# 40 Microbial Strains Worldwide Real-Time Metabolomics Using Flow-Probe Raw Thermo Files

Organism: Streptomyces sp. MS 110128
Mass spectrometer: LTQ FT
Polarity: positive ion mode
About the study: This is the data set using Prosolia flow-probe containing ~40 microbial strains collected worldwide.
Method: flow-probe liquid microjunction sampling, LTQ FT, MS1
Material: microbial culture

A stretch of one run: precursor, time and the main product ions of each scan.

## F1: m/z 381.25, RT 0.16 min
371.64 (14)
364.03 (27)
363.03 (100)
362.13 (65)
353.17 (15)
352.17 (18)
351.08 (33)
345.01 (19)
338.07 (16)
337.11 (18)
336.04 (14)
335.02 (12)
334.19 (21)
321.96 (9)
320.91 (79)
319.90 (9)
308.86 (13)
302.97 (14)
300.90 (15)
299.96 (28)
298.81 (11)
290.96 (31)
280.90 (14)
278.93 (39)
273.02 (10)
260.89 (17)
218.95 (29)
200.92 (14)

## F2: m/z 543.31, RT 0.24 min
526.17 (11)
525.15 (36)
524.19 (15)
514.13 (5)
513.15 (14)
511.97 (6)
499.18 (7)
498.15 (16)
483.91 (21)
482.99 (46)
481.99 (10)
462.08 (10)
461.27 (7)
453.04 (9)
440.92 (18)
422.92 (14)
382.04 (8)
380.92 (100)
379.95 (7)
364.06 (6)
362.98 (60)
344.91 (9)
338.84 (39)
320.94 (28)
303.05 (7)
290.98 (6)
278.91 (28)
260.94 (16)

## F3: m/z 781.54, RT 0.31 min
764.33 (49)
763.33 (100)
754.48 (3)
753.36 (6)
738.39 (4)
737.41 (8)
736.42 (5)
735.42 (8)
720.47 (2)
717.38 (3)
708.34 (3)
707.32 (3)
670.41 (3)
669.34 (3)
668.31 (3)
652.32 (3)
635.34 (8)
634.32 (23)
624.37 (4)
612.26 (5)
558.29 (2)
541.27 (3)
537.26 (2)
522.29 (4)

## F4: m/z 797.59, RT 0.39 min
780.30 (45)
779.31 (100)
778.20 (3)
769.38 (4)
754.36 (5)
753.35 (9)
752.34 (6)
751.31 (8)
737.39 (2)
736.55 (4)
735.90 (3)
686.39 (3)
685.28 (3)
684.23 (4)
668.35 (3)
651.28 (8)
650.27 (25)
640.36 (2)
629.23 (2)
628.24 (6)
574.25 (3)
557.29 (2)
553.23 (2)

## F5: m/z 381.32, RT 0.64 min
365.19 (8)
364.17 (36)
363.07 (100)
362.12 (91)
354.08 (7)
353.25 (13)
352.06 (30)
351.06 (13)
345.09 (10)
338.23 (18)
337.11 (15)
336.22 (15)
335.25 (14)
334.26 (34)
321.07 (28)
320.14 (8)
309.15 (13)
308.23 (11)
292.17 (9)
290.97 (15)
282.22 (13)
281.11 (8)
278.95 (12)
265.21 (8)
261.02 (12)
218.91 (28)
200.94 (13)
115.89 (15)

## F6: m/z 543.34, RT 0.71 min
526.23 (23)
525.11 (51)
524.17 (33)
514.04 (6)
512.84 (5)
512.00 (9)
508.26 (7)
507.32 (6)
500.35 (5)
499.19 (9)
498.16 (11)
484.06 (11)
483.02 (36)
481.98 (6)
453.05 (11)
440.99 (11)
422.85 (13)
382.05 (15)
380.99 (100)
380.00 (9)
362.94 (51)
347.15 (8)
338.84 (25)
320.91 (21)
303.01 (6)
291.12 (6)
279.03 (21)
260.90 (11)

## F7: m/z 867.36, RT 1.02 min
850.24 (5)
849.25 (20)
848.36 (7)
847.63 (4)
846.94 (3)
831.17 (2)
808.12 (25)
807.11 (100)
747.05 (4)
706.07 (12)
705.08 (58)
695.33 (7)
688.19 (5)
687.07 (18)
645.05 (2)
614.27 (5)
611.29 (2)
585.30 (8)
544.18 (4)
543.09 (22)
525.07 (9)

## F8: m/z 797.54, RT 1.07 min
780.32 (42)
779.34 (100)
778.28 (3)
769.38 (5)
754.43 (5)
753.36 (10)
752.36 (5)
751.33 (7)
737.33 (2)
736.34 (4)
686.38 (3)
685.34 (3)
684.26 (4)
669.36 (2)
668.28 (3)
651.37 (8)
650.26 (26)
640.27 (2)
629.27 (2)
628.25 (5)
574.32 (4)

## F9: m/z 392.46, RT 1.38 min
378.27 (33)
377.20 (100)
376.18 (12)
375.11 (47)
374.06 (30)
373.07 (20)
364.24 (11)
363.05 (22)
362.12 (9)
361.28 (12)
360.23 (24)
349.20 (12)
348.13 (18)
347.11 (10)
333.07 (13)
312.05 (11)
309.17 (8)
295.09 (14)
294.05 (21)
278.16 (7)
253.19 (16)
252.06 (25)
240.07 (6)
239.02 (20)
238.06 (22)
230.08 (21)
174.94 (16)
161.01 (9)

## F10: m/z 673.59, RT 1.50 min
656.30 (11)
655.33 (27)
638.38 (3)
637.34 (6)
630.39 (26)
629.40 (73)
616.33 (2)
615.33 (7)
612.40 (2)
611.43 (5)
596.37 (30)
595.36 (100)
551.37 (3)
520.17 (8)
519.24 (22)
483.29 (5)
476.27 (3)
475.28 (14)
431.24 (3)
425.28 (4)

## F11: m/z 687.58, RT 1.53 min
670.38 (13)
669.36 (34)
652.29 (4)
651.32 (7)
644.42 (27)
643.40 (77)
629.25 (12)
626.45 (2)
625.39 (6)
610.34 (32)
609.37 (100)
565.37 (3)
527.18 (7)
520.26 (7)
519.24 (27)
509.15 (5)
497.34 (4)
476.35 (4)
475.28 (13)
439.25 (4)
431.22 (4)

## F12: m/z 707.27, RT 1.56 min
690.32 (6)
689.31 (18)
688.32 (6)
687.29 (13)
671.30 (4)
669.30 (3)
664.35 (2)
663.37 (6)
662.33 (4)
661.33 (10)
647.29 (4)
646.37 (4)
645.37 (5)
629.34 (3)
628.29 (11)
627.28 (45)
626.31 (6)
625.31 (2)
624.36 (2)
553.26 (6)
551.19 (3)
537.33 (3)
535.29 (4)
365.06 (100)

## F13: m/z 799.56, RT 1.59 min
782.36 (11)
781.32 (42)
780.32 (100)
772.42 (2)
771.40 (6)
770.36 (4)
755.35 (4)
754.36 (11)
753.38 (4)
752.38 (7)
737.38 (3)
687.31 (3)
686.30 (3)
685.27 (4)
669.27 (3)
653.31 (2)
652.30 (9)
651.29 (20)
650.30 (6)
641.31 (2)
630.22 (2)
629.26 (5)
575.25 (3)

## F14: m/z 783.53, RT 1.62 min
766.33 (19)
765.33 (60)
764.36 (100)
755.41 (2)
754.39 (5)
740.39 (2)
739.39 (6)
738.41 (8)
737.40 (5)
736.42 (8)
721.43 (2)
708.35 (2)
671.35 (3)
670.33 (3)
669.32 (3)
653.31 (2)
637.30 (4)
636.30 (15)
635.35 (18)
634.36 (5)
625.31 (3)
613.27 (4)
523.33 (3)

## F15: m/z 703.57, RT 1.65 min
686.34 (5)
685.35 (15)
667.42 (3)
660.41 (6)
659.37 (13)
645.21 (2)
626.28 (24)
625.27 (100)
536.17 (3)
535.23 (11)
534.21 (2)
532.19 (3)
491.16 (3)

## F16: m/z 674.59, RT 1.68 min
657.40 (2)
656.37 (11)
655.38 (28)
638.40 (3)
637.36 (6)
631.38 (7)
630.34 (29)
629.35 (68)
616.36 (2)
615.30 (7)
612.33 (2)
611.36 (5)
597.33 (7)
596.34 (33)
595.33 (100)
551.37 (3)
520.30 (7)
519.27 (23)
483.28 (5)
476.25 (3)
475.23 (12)
431.22 (3)
425.24 (4)

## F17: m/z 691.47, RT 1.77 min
673.41 (18)
672.34 (43)
654.31 (6)
647.38 (9)
646.36 (31)
632.22 (7)
631.18 (22)
630.16 (84)
629.23 (10)
628.44 (5)
614.29 (7)
613.28 (34)
612.29 (100)
611.31 (18)
550.41 (20)
549.42 (67)
536.27 (11)
529.16 (18)
528.15 (66)
527.16 (25)
511.13 (16)
510.14 (64)
509.16 (24)
492.23 (5)
366.12 (11)
365.14 (14)
348.04 (11)
347.07 (13)

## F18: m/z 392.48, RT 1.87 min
378.20 (27)
377.20 (100)
376.29 (7)
375.24 (12)
364.20 (4)
363.19 (6)
361.23 (9)
360.24 (25)
348.17 (8)
334.18 (4)
309.16 (4)
308.16 (6)
295.12 (9)
293.14 (3)
292.11 (4)
281.07 (4)
279.08 (4)
278.09 (3)
266.03 (4)
253.07 (13)
252.06 (22)
240.05 (4)
239.04 (18)
238.04 (19)
230.12 (18)
226.05 (4)
174.96 (15)
160.96 (8)

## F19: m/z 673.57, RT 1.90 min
656.33 (11)
655.34 (27)
638.34 (2)
637.34 (6)
630.37 (26)
629.38 (71)
616.34 (2)
615.31 (7)
611.37 (5)
596.33 (31)
595.32 (100)
551.34 (4)
520.27 (6)
519.26 (23)
483.28 (5)
476.23 (4)
475.28 (13)
431.25 (3)
425.26 (4)

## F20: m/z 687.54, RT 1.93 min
670.33 (12)
669.37 (34)
652.35 (3)
651.32 (8)
644.42 (28)
643.44 (74)
629.30 (7)
626.45 (2)
625.34 (5)
610.33 (33)
609.36 (100)
565.41 (3)
520.27 (7)
519.25 (28)
497.31 (5)
476.27 (4)
475.27 (14)
439.25 (4)
431.22 (4)

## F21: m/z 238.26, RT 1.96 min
223.97 (17)
222.98 (18)
221.97 (36)
220.98 (35)
219.99 (28)
211.99 (10)
210.97 (98)
209.98 (95)
209.02 (11)
207.99 (8)
197.98 (6)
196.96 (5)
195.96 (11)
194.93 (14)
193.97 (8)
192.96 (15)
182.98 (8)
171.92 (6)
170.89 (44)
169.93 (6)
146.89 (11)
145.89 (11)
144.87 (16)
142.92 (3)
119.84 (4)
118.88 (14)
92.78 (7)
91.81 (100)

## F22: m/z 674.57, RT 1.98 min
657.36 (2)
656.36 (11)
655.33 (29)
638.27 (3)
637.32 (6)
631.41 (7)
630.40 (26)
629.40 (75)
616.36 (3)
615.34 (8)
612.32 (2)
611.34 (5)
597.34 (7)
596.36 (34)
595.34 (100)
551.35 (3)
520.23 (7)
519.24 (22)
483.29 (5)
476.27 (4)
475.28 (14)
431.22 (3)
425.26 (4)

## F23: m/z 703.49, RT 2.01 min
686.33 (5)
685.34 (13)
667.32 (2)
660.33 (4)
659.36 (11)
645.24 (2)
626.25 (26)
625.25 (100)
535.24 (8)
491.18 (3)

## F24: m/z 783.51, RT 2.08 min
766.35 (15)
765.38 (47)
764.43 (100)
755.35 (2)
754.39 (4)
739.37 (5)
738.41 (7)
737.45 (4)
736.42 (7)
709.34 (2)
708.35 (2)
671.33 (2)
670.41 (3)
669.31 (3)
653.33 (2)
637.35 (4)
636.33 (12)
635.36 (18)
634.37 (5)
625.33 (3)
613.31 (4)
523.30 (3)

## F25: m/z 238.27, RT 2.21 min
223.96 (12)
222.98 (17)
221.97 (30)
220.99 (36)
219.96 (30)
211.97 (11)
210.97 (86)
210.00 (89)
208.99 (11)
208.00 (5)
197.98 (5)
196.97 (6)
195.97 (11)
194.96 (14)
193.98 (7)
192.95 (13)
183.96 (4)
182.99 (9)
171.90 (7)
170.90 (44)
169.94 (4)
146.91 (10)
145.90 (11)
144.89 (17)
119.88 (4)
118.88 (11)
92.78 (7)
91.79 (100)

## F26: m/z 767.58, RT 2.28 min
750.33 (47)
749.32 (100)
740.44 (3)
739.33 (9)
738.35 (10)
724.37 (4)
723.38 (10)
722.39 (5)
721.34 (8)
707.13 (6)
706.17 (4)
693.34 (3)
670.34 (3)
669.34 (4)
668.33 (3)
655.33 (3)
654.34 (3)
624.32 (4)
621.34 (9)
620.29 (28)
612.28 (4)
558.29 (3)
545.06 (3)
541.23 (3)
523.25 (4)
522.31 (4)
515.20 (3)
434.17 (3)

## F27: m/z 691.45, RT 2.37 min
674.28 (3)
673.22 (11)
672.25 (31)
654.28 (4)
647.44 (5)
646.38 (15)
645.01 (3)
632.30 (5)
631.13 (25)
630.13 (100)
629.08 (12)
613.27 (10)
612.28 (27)
611.27 (7)
550.45 (5)
549.42 (14)
536.25 (7)
535.19 (3)
529.13 (20)
528.15 (74)
527.14 (30)
511.12 (19)
510.14 (69)
509.16 (28)
366.10 (14)
365.09 (15)
348.03 (12)
347.05 (13)

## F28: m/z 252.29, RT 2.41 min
238.01 (74)
237.00 (100)
235.98 (17)
234.99 (39)
233.98 (47)
233.13 (11)
225.00 (20)
224.01 (95)
223.06 (24)
222.02 (32)
221.03 (27)
219.99 (8)
211.08 (5)
209.99 (10)
208.97 (11)
208.01 (10)
206.97 (21)
206.02 (6)
184.96 (13)
158.99 (6)
143.90 (30)
134.87 (19)
133.00 (8)
131.86 (11)
130.85 (13)
129.87 (6)
105.90 (9)
91.89 (7)

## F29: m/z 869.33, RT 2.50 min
851.24 (13)
850.21 (17)
849.24 (13)
838.11 (4)
832.08 (3)
824.46 (5)
823.18 (4)
810.23 (6)
809.20 (33)
808.20 (77)
807.19 (100)
787.26 (3)
779.10 (3)
778.07 (4)
749.01 (4)
748.08 (4)
707.23 (18)
706.15 (33)
705.18 (42)
689.10 (5)
688.16 (11)
687.13 (17)
585.33 (3)
545.00 (6)
544.04 (6)
543.05 (17)
527.16 (25)
525.14 (9)

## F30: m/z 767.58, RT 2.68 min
750.32 (44)
749.33 (100)
740.46 (3)
739.39 (8)
738.35 (11)
724.39 (3)
723.43 (10)
722.43 (4)
721.39 (7)
707.18 (4)
706.27 (4)
703.35 (2)
693.37 (2)
670.35 (3)
669.37 (4)
668.36 (3)
654.34 (3)
652.32 (2)
624.37 (4)
621.34 (9)
620.29 (27)
612.32 (5)
558.33 (3)
541.29 (3)
523.30 (4)
522.32 (4)
515.14 (2)
434.08 (3)

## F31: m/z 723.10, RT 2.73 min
705.44 (69)
704.34 (88)
703.37 (100)
694.35 (6)
687.42 (10)
686.38 (21)
685.38 (23)
679.41 (14)
678.46 (23)
677.42 (39)
667.31 (5)
666.30 (6)
663.17 (9)
661.48 (21)
660.48 (9)
659.42 (17)
650.18 (6)
643.40 (6)
641.49 (6)
599.43 (5)
569.32 (20)
567.42 (7)
554.31 (8)
553.31 (25)
552.24 (6)
551.33 (6)
509.18 (7)
439.31 (6)

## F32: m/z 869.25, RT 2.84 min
852.41 (4)
851.21 (12)
850.27 (12)
849.29 (15)
838.15 (5)
823.81 (4)
822.96 (4)
810.24 (6)
809.18 (32)
808.18 (77)
807.15 (100)
786.94 (4)
779.10 (4)
748.89 (7)
708.14 (4)
707.11 (21)
706.10 (24)
705.11 (43)
689.18 (6)
688.12 (10)
687.14 (19)
615.47 (4)
585.11 (4)
545.11 (5)
544.08 (7)
543.03 (17)
527.24 (47)
525.07 (7)

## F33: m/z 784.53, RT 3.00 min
767.36 (10)
766.37 (31)
765.35 (100)
755.37 (5)
740.37 (3)
739.36 (10)
738.40 (3)
737.38 (7)
722.44 (2)
684.28 (2)
671.34 (2)
670.28 (2)
638.32 (3)
637.31 (7)
636.33 (23)
635.37 (4)
628.23 (3)

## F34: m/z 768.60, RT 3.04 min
751.35 (14)
750.32 (50)
749.32 (100)
739.39 (8)
724.40 (5)
723.40 (9)
722.43 (5)
721.40 (8)
708.17 (3)
707.28 (4)
706.66 (5)
686.33 (3)
670.34 (3)
669.39 (3)
624.35 (4)
622.34 (3)
621.35 (11)
620.29 (26)
612.31 (4)
605.17 (3)
558.30 (3)
545.03 (3)
541.29 (3)
523.31 (4)
522.34 (4)
515.22 (5)
445.04 (4)
434.09 (4)

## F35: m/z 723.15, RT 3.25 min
705.35 (95)
704.33 (100)
703.38 (42)
695.44 (7)
694.31 (10)
687.41 (15)
686.28 (27)
685.47 (11)
679.41 (20)
678.41 (42)
677.46 (20)
667.38 (6)
666.22 (6)
663.04 (7)
662.36 (6)
661.44 (35)
660.45 (14)
659.42 (7)
640.64 (7)
595.44 (7)
569.33 (28)
568.36 (7)
554.29 (9)
553.36 (21)
552.31 (7)
551.21 (8)
525.29 (9)
509.28 (6)

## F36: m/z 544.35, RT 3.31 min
527.22 (18)
526.08 (24)
525.10 (43)
513.96 (8)
513.03 (16)
501.26 (7)
499.11 (9)
485.14 (12)
484.08 (31)
482.98 (56)
452.95 (8)
441.01 (16)
422.86 (11)
383.04 (23)
381.92 (11)
380.95 (100)
380.39 (6)
365.03 (17)
364.01 (7)
362.95 (50)
347.09 (7)
344.92 (6)
338.86 (27)
320.97 (13)
302.93 (6)
281.02 (7)
278.97 (21)
260.99 (12)

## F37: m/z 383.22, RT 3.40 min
374.72 (6)
366.04 (33)
365.08 (100)
364.07 (46)
355.12 (9)
354.15 (9)
353.58 (9)
352.86 (16)
351.96 (22)
346.96 (9)
345.94 (8)
340.02 (14)
338.96 (17)
337.99 (15)
337.04 (7)
323.96 (14)
322.92 (38)
321.97 (20)
310.97 (8)
301.98 (7)
301.03 (16)
292.94 (15)
292.06 (9)
283.10 (9)
281.02 (17)
252.09 (10)
220.00 (9)
203.00 (14)

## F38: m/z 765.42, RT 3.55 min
747.39 (9)
746.35 (10)
738.36 (36)
737.36 (100)
736.39 (32)
722.36 (9)
721.38 (7)
720.39 (6)
719.37 (4)
718.42 (4)
705.13 (7)
690.16 (8)
689.18 (6)
668.37 (7)
654.37 (6)
653.32 (18)
652.35 (7)
625.41 (5)
624.38 (6)
610.38 (10)
609.34 (9)
608.29 (11)
558.41 (4)
543.15 (4)
509.24 (11)
496.32 (7)
495.34 (6)
482.29 (5)

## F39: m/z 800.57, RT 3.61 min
783.32 (6)
782.33 (29)
781.33 (100)
772.39 (6)
771.39 (15)
756.39 (4)
755.41 (10)
754.42 (4)
753.36 (7)
738.36 (2)
688.32 (3)
687.35 (5)
686.28 (4)
670.30 (2)
653.30 (6)
652.32 (19)
651.34 (5)
642.29 (3)
630.23 (5)
576.25 (3)

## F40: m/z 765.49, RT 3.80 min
747.32 (10)
746.29 (9)
738.37 (39)
737.39 (100)
736.41 (30)
722.49 (9)
721.39 (10)
720.38 (6)
718.35 (4)
708.46 (3)
705.08 (6)
690.26 (6)
689.27 (5)
668.35 (8)
654.36 (6)
653.32 (17)
652.32 (6)
625.43 (6)
624.39 (5)
610.34 (12)
609.33 (8)
608.31 (13)
543.03 (4)
509.27 (12)
508.24 (4)
496.33 (6)
495.24 (7)
482.24 (5)

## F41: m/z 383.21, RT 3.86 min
373.05 (11)
367.18 (7)
366.16 (28)
365.09 (100)
364.03 (47)
355.17 (11)
354.04 (15)
353.10 (9)
352.20 (22)
340.08 (15)
339.12 (16)
338.14 (12)
337.08 (8)
328.88 (7)
324.96 (10)
323.99 (11)
323.02 (34)
321.92 (22)
311.04 (7)
308.19 (7)
301.77 (8)
300.95 (12)
292.92 (20)
283.02 (8)
280.95 (14)
252.04 (8)
220.13 (9)
202.97 (7)

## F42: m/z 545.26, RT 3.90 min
528.19 (52)
527.11 (90)
526.12 (72)
514.98 (19)
514.05 (23)
509.08 (18)
502.11 (27)
501.08 (37)
499.94 (23)
499.07 (26)
485.96 (29)
484.94 (90)
484.04 (65)
463.24 (24)
454.98 (22)
453.87 (21)
443.01 (25)
425.06 (22)
424.11 (18)
383.98 (17)
382.94 (89)
382.02 (57)
381.08 (23)
365.01 (100)
363.96 (28)
340.96 (29)
322.88 (24)
281.01 (37)

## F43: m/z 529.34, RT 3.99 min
512.10 (3)
511.08 (13)
510.10 (43)
498.16 (2)
470.10 (4)
469.10 (24)
468.13 (85)
467.12 (14)
438.11 (4)
408.03 (2)
368.01 (2)
367.04 (19)
366.06 (84)
365.06 (47)
350.17 (2)
349.05 (22)
348.06 (100)
347.07 (59)
184.88 (3)

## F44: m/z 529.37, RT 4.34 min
512.11 (3)
511.12 (15)
510.10 (45)
498.14 (2)
470.15 (4)
469.12 (23)
468.10 (87)
467.10 (13)
438.08 (3)
408.12 (3)
368.11 (2)
367.06 (22)
366.08 (83)
365.08 (45)
350.13 (3)
349.06 (22)
348.07 (100)
347.08 (55)
184.91 (3)

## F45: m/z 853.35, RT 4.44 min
835.30 (5)
834.20 (14)
833.20 (4)
794.21 (5)
793.19 (29)
792.20 (100)
791.29 (34)
762.29 (2)
732.18 (2)
692.24 (3)
691.20 (20)
690.21 (70)
689.22 (37)
673.21 (13)
672.20 (45)
671.21 (24)
630.26 (2)
529.18 (9)
528.19 (34)
527.20 (33)
511.17 (6)
510.16 (25)
509.15 (24)
365.13 (3)
348.08 (3)
347.11 (6)

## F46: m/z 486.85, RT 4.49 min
476.76 (11)
470.17 (21)
469.08 (100)
468.07 (92)
457.92 (10)
456.96 (18)
456.11 (28)
450.89 (21)
444.10 (15)
443.10 (26)
442.05 (35)
441.11 (15)
429.10 (13)
427.93 (12)
426.83 (62)
425.90 (40)
419.00 (12)
405.33 (9)
396.95 (15)
396.06 (14)
381.18 (10)
367.05 (23)
366.14 (9)
365.10 (13)
354.20 (10)
338.97 (12)
325.03 (19)
242.10 (8)

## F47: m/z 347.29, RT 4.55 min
333.26 (5)
331.25 (16)
330.10 (32)
329.04 (35)
328.09 (25)
320.18 (16)
319.14 (11)
318.09 (10)
317.09 (18)
304.12 (8)
303.10 (12)
302.08 (9)
291.16 (8)
289.00 (8)
287.04 (10)
275.07 (13)
265.12 (11)
264.18 (5)
263.05 (5)
257.06 (16)
249.08 (5)
245.09 (5)
229.08 (36)
227.05 (13)
202.99 (8)
200.12 (8)
185.99 (8)
184.88 (100)

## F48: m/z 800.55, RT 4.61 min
783.32 (7)
782.33 (28)
781.33 (100)
772.36 (8)
771.35 (17)
756.39 (4)
755.37 (11)
754.30 (4)
753.31 (7)
738.36 (3)
688.34 (4)
687.33 (4)
686.32 (4)
653.30 (5)
652.30 (20)
651.30 (6)
642.35 (3)
630.22 (5)
576.25 (3)
543.38 (2)

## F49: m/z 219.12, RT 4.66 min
209.80 (4)
204.09 (4)
203.02 (8)
202.02 (17)
200.85 (100)
199.95 (22)
191.99 (7)
190.91 (19)
189.94 (13)
188.83 (55)
176.94 (7)
175.93 (21)
174.95 (17)
173.99 (7)
172.94 (20)
172.01 (4)
170.88 (6)
162.95 (4)
160.82 (32)
159.94 (6)
158.92 (10)
157.95 (5)
148.92 (8)
142.86 (10)
132.93 (4)
129.97 (5)
120.89 (4)
116.94 (4)

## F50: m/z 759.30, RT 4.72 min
741.31 (52)
740.26 (36)
728.24 (20)
723.18 (24)
722.24 (16)
715.38 (22)
713.27 (13)
698.91 (14)
697.94 (10)
678.31 (11)
677.80 (23)
677.20 (69)
669.03 (26)
668.19 (41)
630.32 (16)
597.24 (20)
596.29 (100)
587.70 (14)
587.15 (22)
515.90 (12)
515.17 (39)
507.24 (11)
506.69 (12)
506.13 (33)
497.35 (11)
434.15 (14)
425.88 (13)
425.08 (12)

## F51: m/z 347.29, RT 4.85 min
333.25 (11)
331.14 (34)
330.13 (51)
329.01 (33)
328.06 (22)
320.16 (33)
319.21 (15)
318.19 (16)
317.11 (14)
303.06 (11)
291.16 (20)
290.11 (12)
281.19 (13)
275.09 (26)
264.03 (13)
263.07 (9)
257.05 (30)
255.15 (9)
252.14 (10)
251.12 (11)
250.10 (9)
240.18 (13)
238.09 (10)
229.07 (86)
227.02 (16)
203.02 (9)
200.07 (22)
184.87 (100)
